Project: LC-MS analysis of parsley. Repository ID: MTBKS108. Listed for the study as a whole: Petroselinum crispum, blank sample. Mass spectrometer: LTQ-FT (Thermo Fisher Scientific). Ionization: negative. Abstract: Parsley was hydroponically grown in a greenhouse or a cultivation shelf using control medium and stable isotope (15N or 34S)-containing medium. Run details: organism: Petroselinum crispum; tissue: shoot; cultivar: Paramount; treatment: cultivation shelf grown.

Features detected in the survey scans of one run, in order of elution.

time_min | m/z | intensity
35.87 | 809.345 | 1.1e5
35.87 | 707.241 | 1.1e5
35.87 | 353.145 | 6.0e4
35.87 | 795.330 | 3.9e4
35.87 | 801.247 | 2.2e4
35.91 | 633.240 | 2.6e4
35.91 | 915.279 | 2.5e4
35.91 | 651.174 | 2.3e4
35.94 | 509.224 | 3.1e4
35.94 | 759.273 | 2.6e4
35.94 | 689.149 | 2.5e4
35.98 | 757.256 | 2.6e4
35.98 | 614.178 | 2.6e4
36.01 | 991.425 | 3.6e4
36.01 | 771.236 | 2.4e4
36.01 | 885.362 | 2.2e4
36.05 | 943.403 | 1.0e5
36.05 | 909.383 | 8.3e4
36.05 | 833.309 | 5.9e4
36.05 | 671.256 | 4.8e4
36.05 | 831.292 | 3.2e4
36.05 | 552.761 | 2.5e4
36.05 | 459.187 | 2.2e4
36.05 | 508.212 | 2.1e4
36.09 | 805.335 | 6.8e4
36.09 | 883.309 | 2.8e4
36.09 | 690.951 | 2.6e4
36.09 | 829.372 | 2.4e4
36.12 | 485.216 | 2.4e4
36.16 | 563.235 | 3.7e4
36.16 | 630.170 | 3.2e4
36.16 | 763.303 | 2.8e4
36.16 | 614.183 | 2.7e4
36.16 | 741.189 | 2.1e4
36.16 | 793.221 | 2.1e4
36.19 | 685.199 | 3.8e4
36.19 | 690.938 | 2.5e4
36.19 | 388.089 | 2.2e4
36.22 | 769.256 | 1.1e5
36.22 | 655.151 | 7.7e4
36.25 | 823.252 | 9.4e4
36.25 | 777.340 | 6.9e4
36.25 | 927.373 | 6.5e4
36.25 | 489.162 | 3.4e4
36.25 | 709.257 | 2.2e4
36.25 | 443.156 | 2.1e4
36.28 | 453.161 | 6.7e4
36.28 | 713.303 | 6.6e4
36.28 | 885.288 | 5.8e4
36.28 | 617.230 | 2.8e4
36.28 | 690.970 | 2.3e4
36.32 | 387.130 | 9.9e4
36.32 | 871.418 | 4.7e4
36.32 | 681.261 | 3.3e4
36.32 | 614.206 | 2.2e4
36.35 | 981.404 | 5.7e4
36.35 | 293.124 | 4.1e4
36.35 | 811.277 | 2.8e4
36.38 | 969.394 | 4.1e4
36.40 | 945.419 | 2.2e4
36.43 | 815.204 | 5.2e4
36.50 | 983.338 | 2.9e4
36.50 | 517.120 | 2.7e4
36.50 | 1123.374 | 2.1e4
36.53 | 1125.343 | 5.2e4
36.53 | 391.161 | 4.7e4
36.53 | 1137.354 | 3.3e4
36.53 | 983.374 | 3.3e4
36.53 | 929.351 | 2.8e4
36.53 | 917.341 | 2.8e4
36.53 | 361.150 | 2.6e4
36.53 | 1137.320 | 2.5e4
36.53 | 971.363 | 2.5e4
36.56 | 539.235 | 4.2e4
36.56 | 759.308 | 2.8e4
36.60 | 525.219 | 6.5e4
36.60 | 533.151 | 5.5e4
36.60 | 397.208 | 5.1e4
36.60 | 605.173 | 3.0e4
36.63 | 425.166 | 1.1e5
36.63 | 563.162 | 8.2e4
36.63 | 1279.323 | 6.6e4
36.63 | 1147.376 | 3.3e4
36.63 | 527.235 | 2.9e4
36.63 | 474.147 | 2.8e4
36.63 | 811.324 | 2.5e4
36.63 | 1013.315 | 2.3e4
36.67 | 1071.322 | 6.4e4
36.67 | 857.200 | 2.9e4
36.70 | 993.253 | 6.6e4
36.70 | 578.181 | 3.0e4
36.73 | 1233.319 | 5.2e4
36.73 | 433.172 | 4.3e4
36.73 | 543.193 | 2.8e4
36.73 | 863.320 | 2.6e4
36.73 | 607.261 | 2.2e4
36.75 | 893.366 | 5.5e4
36.75 | 785.251 | 5.2e4
36.75 | 771.199 | 5.2e4
36.75 | 885.267 | 3.6e4
36.75 | 387.166 | 2.9e4
36.75 | 529.156 | 2.8e4
36.75 | 532.175 | 2.3e4
36.75 | 541.214 | 2.1e4
36.78 | 1025.315 | 5.3e4
36.78 | 707.183 | 3.9e4
36.78 | 963.336 | 3.0e4
36.78 | 731.261 | 2.7e4
36.78 | 604.197 | 2.6e4
36.81 | 577.178 | 1.2e5
36.81 | 351.166 | 3.9e4
36.81 | 377.182 | 2.6e4
36.84 | 531.172 | 1.0e5
36.88 | 1187.312 | 8.6e4
36.88 | 1055.363 | 4.4e4
36.88 | 993.383 | 2.4e4
36.91 | 379.161 | 1.0e5
36.91 | 603.193 | 8.1e4
36.91 | 947.247 | 7.6e4
36.91 | 609.204 | 2.4e4
36.95 | 399.093 | 7.0e4
36.95 | 1019.305 | 3.1e4
36.95 | 841.371 | 2.8e4
36.95 | 524.199 | 2.6e4
36.95 | 637.272 | 2.3e4
36.95 | 411.187 | 2.3e4
36.98 | 457.193 | 1.0e5
36.98 | 497.224 | 6.5e4
37.01 | 815.298 | 1.1e5
37.01 | 779.240 | 4.5e4
37.01 | 933.361 | 2.3e4
37.09 | 461.203 | 1.2e5
37.09 | 873.303 | 3.7e4
37.09 | 577.214 | 2.9e4
37.09 | 897.398 | 2.5e4
37.09 | 595.224 | 2.2e4
37.12 | 587.125 | 3.0e4
37.12 | 686.165 | 3.0e4
37.12 | 807.293 | 2.5e4
37.19 | 579.230 | 4.6e4
37.19 | 885.361 | 4.4e4
37.19 | 835.325 | 4.3e4
37.19 | 447.141 | 3.3e4
37.19 | 690.959 | 2.3e4
37.22 | 909.361 | 9.1e4
37.22 | 519.172 | 2.6e4
37.22 | 735.272 | 2.5e4
37.22 | 981.383 | 2.2e4
37.26 | 804.239 | 5.5e4
37.26 | 433.208 | 4.4e4
37.26 | 531.112 | 2.7e4
37.26 | 731.261 | 2.5e4
37.26 | 402.086 | 2.3e4
37.29 | 535.167 | 1.0e5
37.29 | 447.141 | 3.6e4
37.29 | 269.103 | 3.0e4
37.29 | 833.309 | 2.6e4
37.29 | 721.292 | 2.5e4
37.29 | 839.172 | 2.3e4
37.33 | 757.256 | 8.2e4
37.33 | 437.122 | 5.3e4
37.33 | 899.377 | 3.9e4
37.33 | 907.345 | 3.9e4
37.33 | 967.403 | 3.4e4
37.33 | 907.309 | 3.1e4
37.33 | 552.760 | 2.7e4
37.36 | 613.235 | 5.2e4
37.36 | 519.245 | 4.0e4
37.36 | 1105.501 | 2.2e4
37.40 | 756.254 | 9.6e4
37.40 | 861.303 | 9.0e4
37.40 | 427.182 | 4.8e4
37.40 | 687.196 | 4.6e4
37.40 | 539.235 | 2.5e4
37.40 | 661.292 | 2.3e4
37.43 | 787.303 | 5.7e4
37.43 | 845.346 | 4.2e4
37.43 | 614.191 | 2.6e4
37.43 | 690.965 | 2.3e4
37.46 | 421.165 | 3.5e4
37.46 | 517.157 | 3.4e4
37.46 | 801.247 | 3.1e4
37.49 | 509.151 | 5.6e4
37.52 | 335.135 | 9.1e4
37.52 | 680.202 | 5.0e4
37.52 | 661.235 | 5.0e4
37.55 | 354.102 | 1.2e5
37.55 | 1097.301 | 5.2e4
37.55 | 799.210 | 4.1e4
37.55 | 1171.302 | 2.2e4
37.58 | 1050.258 | 5.6e4
37.58 | 818.328 | 4.8e4
37.58 | 1031.291 | 4.6e4
37.61 | 361.096 | 8.1e4
37.61 | 463.219 | 6.4e4
37.61 | 872.338 | 5.0e4
37.61 | 853.372 | 3.6e4
37.61 | 799.361 | 3.0e4
37.61 | 794.328 | 3.0e4
37.64 | 517.229 | 1.1e5
